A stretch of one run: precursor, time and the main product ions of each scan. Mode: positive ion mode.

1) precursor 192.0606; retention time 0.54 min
MZ = { 128.0183, 146.0288, 100.0237, 151.0342, 110.0079, 105.0026, 118.0341, 86.9921, 82.0134, 123.0131 };
height = { 100.0, 20.6, 13.9, 8.6, 7.8, 7.0, 5.0, 3.4, 2.5, 1.6 };

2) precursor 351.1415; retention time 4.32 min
MZ = { 351.1440, 333.1345, 287.1266, 319.1269, 305.1373, 269.1158, 315.1223, 120.0801, 241.1210, 259.1305, 157.1002, 187.1111, 213.0891, 227.1056, 245.1151, 173.0949, 171.1163, 199.1109, 231.0990, 203.1048, 186.1482, 291.1258, 333.0955, 159.0795, 147.0797, 273.1122, 105.0694, 185.0954 };
height = { 100.0, 52.1, 49.4, 39.9, 35.2, 34.9, 31.5, 31.2, 29.0, 28.1, 27.4, 25.2, 23.9, 23.7, 23.7, 23.0, 22.5, 21.1, 19.8, 19.3, 19.2, 18.5, 17.7, 17.3, 17.3, 16.9, 16.9, 16.0 };

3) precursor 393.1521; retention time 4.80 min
MZ = { 393.1519, 89.0593, 375.1444, 329.1378, 347.1500, 357.1322, 133.0855, 301.1425, 283.1319, 269.1173, 255.1373, 311.1270, 95.0489, 93.0697, 161.0958, 241.1212, 173.0959, 259.1331, 315.1231, 311.1631, 329.1752, 357.1695, 171.1162, 109.0646, 86.0964, 83.0491, 201.0908, 107.0853 };
height = { 100.0, 39.6, 30.5, 28.9, 26.1, 23.5, 22.5, 19.0, 18.3, 16.8, 16.3, 16.2, 15.6, 15.6, 15.1, 14.1, 14.1, 14.0, 13.8, 13.4, 12.9, 12.6, 12.5, 12.3, 12.1, 12.0, 11.9, 11.8 };

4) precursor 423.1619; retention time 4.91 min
MZ = { 377.1566, 359.1472, 405.1537, 387.1422, 341.1362, 107.0851, 405.1949, 147.0795, 257.1157, 271.1315, 327.1216, 313.1418, 255.1363, 109.0643, 295.1318, 173.0956, 253.1214, 105.0693, 211.1115, 83.0489, 405.1142, 285.1105, 121.0641, 387.1809, 331.1158, 201.0900, 93.0694, 241.1211 };
height = { 100.0, 95.1, 76.0, 55.0, 49.9, 49.4, 49.3, 49.0, 47.1, 46.4, 46.2, 45.6, 44.5, 44.3, 44.0, 43.2, 42.1, 41.2, 40.3, 40.3, 39.7, 39.5, 39.1, 38.8, 38.7, 38.5, 38.4, 38.4 };

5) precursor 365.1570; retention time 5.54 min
MZ = { 365.1542, 347.1453, 301.1409, 135.0797, 329.1347, 347.1826, 319.1519, 283.1303, 255.1355, 171.1158, 199.1102, 95.0486, 273.1473, 107.0850, 145.1004, 109.0641, 259.1313, 245.1154, 241.1208, 161.0952, 356.2095, 152.0695, 173.0949, 105.0691, 163.0745, 81.0693, 311.1254, 215.1047 };
height = { 100.0, 15.4, 15.0, 13.1, 12.2, 11.6, 10.8, 8.7, 8.3, 8.1, 8.0, 7.7, 7.5, 7.5, 7.4, 7.0, 7.0, 7.0, 6.9, 6.8, 6.7, 6.7, 6.5, 6.5, 6.1, 5.8, 5.8, 5.7 };

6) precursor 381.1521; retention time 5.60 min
MZ = { 381.1487, 363.1397, 363.1809, 345.1304, 317.1362, 299.1623, 345.1688, 271.1313, 299.1262, 257.1156, 275.1262, 317.1732, 289.1419, 187.1105, 107.0849, 119.0849, 105.0694, 145.1002, 335.1472, 95.0485, 135.0794, 243.1365, 161.0948, 211.1105, 109.0640, 159.0796, 303.1218, 159.1161 };
height = { 100.0, 51.6, 45.1, 41.0, 40.2, 37.0, 35.5, 35.1, 32.8, 32.7, 30.1, 29.9, 29.6, 29.3, 29.3, 28.9, 28.1, 27.7, 27.2, 27.1, 26.9, 26.4, 25.4, 24.8, 24.5, 24.1, 24.0, 23.9 };

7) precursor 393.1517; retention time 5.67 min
MZ = { 393.1493, 347.0449, 375.1363, 119.0846, 131.0850, 79.0539, 93.0694, 107.0849, 91.0537, 329.1376, 357.1663, 329.1707, 375.1823, 357.1344, 157.1000, 347.1479, 241.1209, 283.1313, 105.0692, 109.0643, 145.1002, 301.1419, 255.1358, 269.1157, 159.1157, 227.1052, 315.1578, 311.1259 };
height = { 100.0, 43.5, 28.6, 26.3, 26.3, 24.9, 23.7, 23.4, 21.4, 20.8, 20.5, 19.5, 18.8, 17.3, 17.1, 17.0, 16.6, 16.5, 15.3, 15.0, 15.0, 14.7, 14.6, 14.6, 14.4, 14.2, 14.1, 13.7 };

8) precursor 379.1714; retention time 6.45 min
MZ = { 379.1703, 361.1618, 315.1571, 287.1619, 333.1689, 133.1003, 187.1091, 269.1517, 343.1519, 121.1002, 119.0849, 297.1466, 121.0641, 95.0850, 227.1415, 161.0949, 81.0695, 361.2003, 109.0645, 145.1004, 163.1108, 147.0796, 131.0847, 93.0696, 343.1888, 143.1169, 301.1408, 273.1483 };
height = { 100.0, 19.0, 14.4, 10.3, 10.2, 10.0, 9.7, 9.7, 9.4, 9.3, 9.2, 9.0, 8.8, 8.8, 8.7, 8.7, 8.4, 8.3, 8.2, 8.1, 7.9, 7.9, 7.9, 7.7, 7.7, 7.7, 7.6, 7.5 };

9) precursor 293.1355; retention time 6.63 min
MZ = { 293.1342, 275.1628, 275.1265, 119.0847, 187.1108, 95.0850, 233.1161, 215.1055, 191.1057, 247.1307, 229.1215, 233.1518, 145.1002, 107.0849, 201.1257, 177.0902, 135.0794, 147.0797, 159.1159, 173.0955, 257.1168, 81.0695, 165.0895, 257.1520, 121.1004, 215.0799, 105.0693, 121.0641 };
height = { 100.0, 10.6, 8.6, 8.2, 7.6, 7.1, 6.7, 6.6, 6.5, 6.2, 6.1, 6.1, 6.0, 5.7, 5.6, 5.2, 5.1, 5.1, 5.0, 5.0, 4.9, 4.9, 4.8, 4.7, 4.7, 4.6, 4.5, 4.5 };

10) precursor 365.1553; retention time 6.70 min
MZ = { 365.1540, 347.1826, 329.1728, 264.9702, 347.1457, 301.1414, 301.1773, 133.1005, 121.1002, 109.0641, 107.0848, 93.0693, 171.1155, 135.0796, 119.0846, 175.1106, 145.0998, 283.1676, 149.0949, 159.1155, 81.0694, 319.1512, 95.0848, 287.1615, 151.0739, 173.0949, 109.1003, 187.1098 };
height = { 100.0, 10.3, 8.0, 7.2, 6.4, 5.8, 5.6, 5.5, 5.3, 5.1, 5.1, 5.1, 5.0, 4.8, 4.8, 4.7, 4.5, 4.4, 4.4, 4.3, 4.2, 4.2, 4.1, 4.1, 4.0, 4.0, 4.0, 3.9 };

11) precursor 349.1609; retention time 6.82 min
MZ = { 349.1601, 331.1883, 331.1510, 303.1573, 285.1469, 285.1832, 159.1159, 109.0641, 257.1521, 243.1371, 105.0694, 133.1001, 271.1679, 145.1003, 107.0846, 313.1778, 161.0950, 143.0845, 171.1155, 119.0846, 135.0796, 123.0797, 93.0694, 175.1108, 187.1107, 173.0950, 131.0849, 239.1414 };
height = { 100.0, 14.6, 12.6, 9.7, 9.5, 7.9, 7.5, 7.2, 7.1, 6.9, 6.9, 6.5, 6.4, 6.2, 6.1, 6.1, 5.9, 5.9, 5.6, 5.6, 5.5, 5.2, 4.9, 4.9, 4.9, 4.9, 4.8, 4.8 };

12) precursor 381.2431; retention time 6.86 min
MZ = { 381.2431, 93.0693, 81.0695, 177.1261, 121.1004, 105.0693, 95.0850, 107.0848, 119.0848, 133.1004, 121.0640, 79.0539, 145.1004, 205.1581, 109.1007, 109.0639, 131.0847, 159.1161, 147.0797, 95.0485, 135.0796, 97.0645, 161.0950, 123.0798, 173.0951, 91.0537, 139.1106, 83.0487 };
height = { 100.0, 14.7, 13.6, 13.4, 12.5, 11.5, 10.0, 9.6, 9.4, 9.1, 8.3, 8.0, 7.7, 7.7, 7.3, 7.1, 6.9, 6.7, 6.6, 6.5, 6.1, 5.9, 5.9, 5.6, 5.4, 5.3, 5.3, 5.2 };

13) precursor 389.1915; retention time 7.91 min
MZ = { 389.1913, 127.0359, 157.0618, 111.0413, 107.0848, 371.1834, 290.1468, 121.1004, 133.1003, 159.1159, 95.0486, 109.1006, 81.0697, 353.1722, 119.0850, 95.0851, 85.0644, 145.1005, 187.1107, 371.1431, 135.0798, 93.0696, 83.0489, 149.0953, 161.0953, 147.0794, 209.1317, 91.0538 };
height = { 100.0, 9.9, 8.4, 7.9, 5.7, 5.5, 5.1, 4.7, 4.6, 4.5, 4.5, 4.4, 4.3, 4.2, 4.1, 4.1, 3.8, 3.7, 3.7, 3.6, 3.6, 3.5, 3.4, 3.4, 3.3, 3.2, 3.1, 3.1 };

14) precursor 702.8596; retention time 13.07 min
MZ = { 226.9501, 158.9630, 90.9761, 362.9240, 294.9369, 430.9108 };
height = { 100.0, 46.2, 34.7, 21.0, 5.7, 5.6 };

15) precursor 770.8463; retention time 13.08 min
MZ = { 226.9501, 362.9240, 158.9631, 90.9761, 430.9103, 294.9372, 89.0591, 133.0854, 350.8919, 732.4853, 757.6166, 288.9209, 762.3373, 220.9337, 742.8912, 755.8512, 87.0436, 748.0771, 469.2126, 739.3364 };
height = { 100.0, 36.4, 26.8, 18.7, 15.5, 7.6, 4.1, 3.1, 1.9, 1.9, 1.7, 1.6, 1.5, 1.4, 1.3, 1.2, 1.2, 1.1, 1.1, 1.1 };

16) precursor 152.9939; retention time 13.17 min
MZ = { 89.0014, 112.0172, 111.9676, 98.0066, 129.9781, 117.9587, 100.0137, 88.0037, 135.9692, 88.9518, 101.0105, 140.9746, 111.0196, 152.9940, 79.9961, 97.0089, 115.9633, 118.9667, 106.9625, 133.9735, 109.0188, 107.0117, 121.0225, 91.0085, 110.0157, 130.0159, 138.9794, 78.9986 };
height = { 100.0, 69.5, 67.5, 46.6, 33.1, 28.2, 24.0, 17.2, 16.2, 14.7, 13.9, 10.9, 8.9, 8.2, 7.1, 6.7, 5.8, 5.4, 4.2, 3.5, 3.4, 2.4, 2.1, 2.1, 2.0, 1.9, 1.8, 1.6 };

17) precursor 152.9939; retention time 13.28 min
MZ = { 89.0014, 111.9676, 98.0066, 112.0171, 129.9780, 117.9587, 100.0137, 88.9518, 101.0103, 88.0037, 135.9692, 140.9745, 152.9940, 79.9961, 97.0089, 111.0194, 115.9633, 118.9669, 109.0189, 106.9622, 130.0158, 133.9729, 110.0154, 107.0117, 138.9790, 79.0174, 121.0225, 102.0214 };
height = { 100.0, 80.2, 48.4, 43.8, 41.2, 25.7, 22.7, 19.2, 17.3, 16.8, 16.2, 12.1, 7.5, 7.3, 7.1, 6.3, 4.8, 4.6, 4.5, 4.3, 3.4, 3.1, 2.8, 2.2, 2.1, 2.1, 2.0, 2.0 };

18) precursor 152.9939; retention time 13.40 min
MZ = { 111.9676, 89.0015, 129.9781, 98.0066, 112.0172, 88.9519, 100.0135, 117.9587, 101.0109, 88.0038, 135.9691, 152.9942, 140.9744, 97.0091, 88.0225, 118.9664, 106.9623, 111.0194, 79.9959, 130.0159, 115.9630, 110.0153, 107.0120, 107.0851, 109.0185, 102.0214, 111.0799, 121.0219 };
height = { 100.0, 76.6, 48.8, 48.4, 40.1, 23.4, 21.0, 20.6, 14.5, 13.2, 12.3, 9.5, 7.9, 5.6, 5.4, 5.1, 4.6, 4.5, 4.5, 4.2, 3.9, 3.3, 3.1, 2.5, 2.5, 2.0, 1.9, 1.8 };

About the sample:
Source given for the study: environmental samples
MS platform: Q Exactive
Material: seawater dissolved organic matter
Setting: BEAST 2018 mesocosm experiment
Extract: PPL solid-phase extraction
Bloom: 3
Dataset: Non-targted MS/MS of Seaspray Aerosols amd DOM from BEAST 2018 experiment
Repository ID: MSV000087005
